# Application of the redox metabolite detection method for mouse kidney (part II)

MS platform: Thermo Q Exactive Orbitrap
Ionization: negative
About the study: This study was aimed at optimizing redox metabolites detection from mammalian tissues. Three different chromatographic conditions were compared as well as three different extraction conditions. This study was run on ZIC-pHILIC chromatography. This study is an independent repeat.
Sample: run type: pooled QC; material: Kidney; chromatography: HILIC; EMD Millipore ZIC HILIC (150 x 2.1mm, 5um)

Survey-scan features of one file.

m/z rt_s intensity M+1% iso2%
89.033 310 1.8e5 - -
219.045 310 1.5e5 - -
137.036 310 1.4e5 - -
287.923 310 8.4e4 - -
259.046 310 8.0e4 - -
221.012 311 9.5e5 - -
379.101 311 5.2e5 - -
237.125 311 5.0e5 - -
172.987 311 4.0e5 - -
794.561 311 1.3e5 - -
164.989 311 1.3e5 - -
361.076 311 1.2e5 - -
374.037 311 9.7e4 - -
245.030 313 3.1e5 - -
162.023 313 2.5e5 - -
89.014 313 2.3e5 - -
93.035 313 1.9e5 - -
447.018 313 1.6e5 - -
332.056 313 1.6e5 - -
245.114 313 1.3e5 - -
169.001 313 1.1e5 - -
230.982 313 1.0e5 - -
275.041 313 9.1e4 - -
641.969 313 8.0e4 - -
241.145 313 7.8e4 - -
196.984 314 2.1e5 - -
324.094 314 1.5e5 - -
255.032 314 1.2e5 - -
154.985 314 1.1e5 - -
239.060 314 1.0e5 - -
161.009 316 2.2e5 - -
217.035 316 1.6e5 - -
154.088 316 1.2e5 - -
301.057 316 1.1e5 - -
360.050 316 1.1e5 - -
91.031 316 1.0e5 - -
221.012 317 3.4e5 - -
360.072 317 7.2e5 - -
136.028 317 3.6e5 - -
189.058 317 3.3e5 - -
